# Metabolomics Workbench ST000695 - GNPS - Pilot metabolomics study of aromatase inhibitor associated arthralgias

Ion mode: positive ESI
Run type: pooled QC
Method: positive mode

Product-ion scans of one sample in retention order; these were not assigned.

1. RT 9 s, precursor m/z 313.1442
Peak m/z|rel. int.
59.063|7
65.040|4
91.054|80
119.094|9
149.024|100
205.088|27
296.184|8
313.145|32

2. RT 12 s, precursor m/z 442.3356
Peak m/z|rel. int.
59.048|13
117.083|12
175.123|13
233.160|7
383.317|3
407.232|4
425.232|4
425.287|100

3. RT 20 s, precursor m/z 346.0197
Peak m/z|rel. int.
115.116|31
172.977|13
194.012|15
196.028|15
214.038|29
241.994|19
258.024|18
284.003|61
285.982|14
302.012|100

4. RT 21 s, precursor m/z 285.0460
Peak m/z|rel. int.
71.035|49
73.031|13
88.059|31
90.059|13
105.084|7
152.980|3
177.035|88
179.031|100
222.082|4

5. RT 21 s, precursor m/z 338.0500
Peak m/z|rel. int.
71.038|25
73.035|5
88.064|18
105.089|4
177.044|100
179.039|90
230.044|4
232.041|8
283.054|4
285.047|11

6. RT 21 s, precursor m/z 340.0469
Peak m/z|rel. int.
71.039|14
73.034|6
88.065|13
90.061|9
177.043|33
179.040|100
181.038|27
285.045|5
287.044|13
323.101|6

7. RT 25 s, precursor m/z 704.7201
Peak m/z|rel. int.
136.940|45
234.915|87
292.878|55
310.847|77
312.847|55
332.896|53
508.795|90
524.731|38
606.769|100
704.717|50

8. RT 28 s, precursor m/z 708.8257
Peak m/z|rel. int.
136.939|25
218.944|24
234.918|66
316.920|64
332.890|71
414.898|54
512.873|100
528.848|10
610.849|98
708.819|62

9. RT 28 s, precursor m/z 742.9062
Peak m/z|rel. int.
218.942|42
234.915|31
292.874|36
300.945|82
316.923|47
464.950|40
480.931|58
562.928|68
578.908|62
742.916|100

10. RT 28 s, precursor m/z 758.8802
Peak m/z|rel. int.
218.942|29
300.950|30
316.921|52
398.918|27
480.930|40
496.901|20
562.933|26
578.901|54
660.889|21
758.887|100

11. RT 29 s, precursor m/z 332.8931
Peak m/z|rel. int.
136.941|100
234.917|71
332.896|18

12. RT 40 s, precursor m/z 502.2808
Peak m/z|rel. int.
87.099|2
88.077|23
119.087|10
135.080|4
279.228|2
413.337|2
415.208|20
467.375|3
485.384|2
502.278|100

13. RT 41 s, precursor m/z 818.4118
Peak m/z|rel. int.
119.086|9
281.137|6
387.181|16
404.205|5
415.211|100
432.237|47
818.410|15

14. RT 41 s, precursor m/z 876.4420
Peak m/z|rel. int.
119.086|8
194.116|24
281.137|5
415.211|76
432.237|29
445.211|100
460.266|8
461.270|15
462.273|13
876.442|12

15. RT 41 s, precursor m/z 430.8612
Peak m/z|rel. int.
119.085|47
133.065|100
135.078|17
237.085|15
279.124|16
280.125|15
297.126|33
297.144|19
395.304|41
414.201|60

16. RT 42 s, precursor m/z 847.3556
Peak m/z|rel. int.
119.086|16
120.089|5
135.081|5
281.138|10
282.141|5
415.210|100
416.214|97
432.236|40
433.241|40

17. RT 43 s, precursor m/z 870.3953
Peak m/z|rel. int.
453.165|19
454.170|39
455.168|100
456.170|78

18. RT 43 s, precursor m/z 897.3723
Peak m/z|rel. int.
453.166|100
483.166|63
897.368|15

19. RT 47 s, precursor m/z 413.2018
Peak m/z|rel. int.
119.085|16
133.064|80
232.984|21
263.129|9
279.122|28
293.006|27
353.026|13
396.290|14
396.308|19
413.196|100

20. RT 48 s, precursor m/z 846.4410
Peak m/z|rel. int.
119.086|10
135.081|3
281.139|8
415.210|100
432.237|29
846.442|10

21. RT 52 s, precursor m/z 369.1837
Peak m/z|rel. int.
83.049|11
175.013|5
227.043|5
257.056|11
313.119|100
369.181|57

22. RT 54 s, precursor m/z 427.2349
Peak m/z|rel. int.
59.062|40
133.083|2
232.986|2
283.180|2
284.181|2
363.325|2
391.322|2
410.301|1
410.319|5
427.235|100

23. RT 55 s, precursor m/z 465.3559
Peak m/z|rel. int.
59.062|6
165.031|6
298.126|6
354.185|15
392.163|6
405.170|11
429.337|6
447.342|16
448.205|100
465.355|24

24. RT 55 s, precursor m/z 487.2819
Peak m/z|rel. int.
59.063|19
100.110|2
230.244|7
416.369|8
427.136|4
434.372|2
470.224|4
470.310|2
470.365|2
487.278|100

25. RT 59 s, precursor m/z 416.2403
Peak m/z|rel. int.
83.050|3
119.085|23
120.090|6
133.065|4
227.046|5
235.149|4
283.109|3
287.067|16
343.130|87
399.194|100

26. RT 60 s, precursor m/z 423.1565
Peak m/z|rel. int.
195.034|1
219.172|1
293.033|2
294.044|2
346.021|3
349.096|5
350.098|13
363.068|1
406.159|14
423.156|100

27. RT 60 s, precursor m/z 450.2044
Peak m/z|rel. int.
119.086|39
135.081|6
293.032|5
349.096|12
393.087|3
394.091|8
405.160|12
433.175|100
433.327|4

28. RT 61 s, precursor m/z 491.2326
Peak m/z|rel. int.
59.062|21
195.036|8
371.194|3
377.263|2
403.361|3
431.253|2
432.218|8
473.365|8
474.395|2
491.231|100

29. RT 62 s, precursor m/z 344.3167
Peak m/z|rel. int.
153.068|5
164.079|5
215.027|6
233.046|4
251.047|4
309.280|5
327.005|6
327.077|100
327.200|12
344.319|28

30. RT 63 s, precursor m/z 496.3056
Peak m/z|rel. int.
100.113|12
197.190|10
263.130|12
283.176|9
397.207|9
443.349|5
461.347|5
479.360|15
479.385|5
496.308|100

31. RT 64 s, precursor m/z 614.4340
Peak m/z|rel. int.
133.087|11
230.248|100
299.270|11
337.273|22
415.254|27
555.169|47
597.168|10
597.231|12
597.379|10
597.456|14

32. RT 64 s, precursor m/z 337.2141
Peak m/z|rel. int.
59.062|6
119.084|6
133.064|5
216.953|3
276.982|4
277.028|5
278.181|5
279.091|20
319.251|15
337.212|100

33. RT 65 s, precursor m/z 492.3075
Peak m/z|rel. int.
104.106|6
163.147|5
184.073|19
251.044|15
307.113|12
363.171|38
419.232|25
475.246|6
475.297|57
492.307|100

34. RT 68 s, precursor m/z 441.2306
Peak m/z|rel. int.
59.063|28
119.086|34
195.036|36
284.175|48
321.225|41
387.323|30
405.337|35
406.249|21
424.332|100
441.227|34

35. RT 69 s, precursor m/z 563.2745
Peak m/z|rel. int.
59.063|8
116.969|4
133.086|2
195.037|19
267.178|4
285.184|3
483.418|4
503.301|5
545.422|2
563.275|100

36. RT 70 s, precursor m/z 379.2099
Peak m/z|rel. int.
149.023|24
214.955|50
233.180|30
251.199|39
258.943|21
258.960|34
308.227|32
326.235|100
362.254|77
379.213|48

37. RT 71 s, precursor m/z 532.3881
Peak m/z|rel. int.
104.108|3
133.085|3
177.113|2
233.193|2
277.217|8
321.245|2
403.226|4
473.212|8
515.354|31
532.386|100

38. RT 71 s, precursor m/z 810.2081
Peak m/z|rel. int.
263.129|5
397.201|66
616.174|100
810.203|89

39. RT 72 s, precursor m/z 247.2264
Peak m/z|rel. int.
57.069|3
57.077|7
83.089|4
85.099|8
103.010|19
107.071|24
133.070|11
230.150|84
247.229|100

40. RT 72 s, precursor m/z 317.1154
Peak m/z|rel. int.
81.071|3
98.974|3
196.949|4
246.233|6
256.964|4
264.240|8
282.252|30
300.192|3
300.262|14
317.115|100

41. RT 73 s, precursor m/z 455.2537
Peak m/z|rel. int.
59.063|100
419.344|3
419.359|5
455.251|84

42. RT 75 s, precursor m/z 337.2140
Peak m/z|rel. int.
59.064|100
133.068|7
143.120|3
159.118|4
216.948|4
276.925|3
277.017|4
279.092|18
320.289|10
337.212|61

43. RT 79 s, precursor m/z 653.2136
Peak m/z|rel. int.
104.107|8
520.331|9
570.297|8
576.242|20
576.260|7
576.287|7
593.295|18
593.339|7
636.274|22
653.211|100

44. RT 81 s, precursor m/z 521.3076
Peak m/z|rel. int.
86.098|4
104.108|19
105.111|5
125.000|6
184.074|100
185.076|27
338.277|3
503.333|38

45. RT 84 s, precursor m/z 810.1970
Peak m/z|rel. int.
558.299|7
616.175|100
810.207|85

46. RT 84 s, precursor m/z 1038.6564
Peak m/z|rel. int.
520.339|100
542.323|23
543.326|13
544.315|15
544.356|11
558.292|7
558.306|8
560.290|5
1036.562|4
1038.653|66

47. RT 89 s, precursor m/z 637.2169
Peak m/z|rel. int.
59.064|13
184.073|5
195.036|7
520.334|5
539.815|3
540.320|3
576.269|3
577.256|7
577.372|11
637.220|100

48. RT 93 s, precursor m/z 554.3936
Peak m/z|rel. int.
184.073|48
478.327|3
496.340|100
554.393|10

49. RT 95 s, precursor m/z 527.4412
Peak m/z|rel. int.
59.064|19
313.275|7
327.203|16
359.177|5
469.319|6
492.367|6
502.321|5
510.406|15
518.317|6
527.438|100

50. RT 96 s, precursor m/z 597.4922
Peak m/z|rel. int.
59.063|36
184.076|19
219.171|14
479.274|25
479.347|15
496.334|29
497.339|24
498.345|80
535.287|100
580.167|42

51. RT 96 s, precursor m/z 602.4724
Peak m/z|rel. int.
89.060|3
133.085|4
134.089|2
177.112|2
415.256|3
416.257|11
417.258|15
544.338|4
585.440|3
602.472|100

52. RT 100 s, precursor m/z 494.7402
Peak m/z|rel. int.
104.103|4
183.040|29
184.068|21
184.075|36
229.007|68
300.293|27
435.174|100
477.247|15

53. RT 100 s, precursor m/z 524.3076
Peak m/z|rel. int.
184.072|100
185.076|30
186.080|25
282.001|9
327.198|6
478.331|6
496.231|9
496.338|16
506.360|11
524.304|44

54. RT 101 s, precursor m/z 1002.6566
Peak m/z|rel. int.
104.107|1
459.243|1
478.331|1
496.339|11
497.343|1
518.322|5
534.295|3
991.671|31
1002.657|100

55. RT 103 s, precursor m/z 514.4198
Peak m/z|rel. int.
89.060|4
133.085|6
134.089|3
177.114|3
327.201|6
328.203|14
329.206|17
443.390|2
497.397|10
514.420|100

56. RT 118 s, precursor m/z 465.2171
Peak m/z|rel. int.
119.086|9
197.074|9
220.125|28
223.147|12
235.147|100
237.163|23
281.113|12
313.136|8
331.146|54
465.215|22

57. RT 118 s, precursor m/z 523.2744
Peak m/z|rel. int.
59.063|4
104.108|21
105.111|5
124.999|5
184.074|100
185.076|25
340.290|5
505.347|49
521.686|6
523.267|11

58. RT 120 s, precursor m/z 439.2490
Peak m/z|rel. int.
319.195|100
337.206|13
379.217|18
439.248|27

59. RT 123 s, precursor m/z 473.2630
Peak m/z|rel. int.
59.063|16
116.969|1
195.036|7
279.096|4
327.289|2
353.225|1
399.079|2
412.955|2
415.104|1
473.264|100

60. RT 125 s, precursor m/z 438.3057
Peak m/z|rel. int.
89.061|14
133.087|18
177.113|5
239.150|100
266.285|20
284.296|10
420.290|10
421.354|37
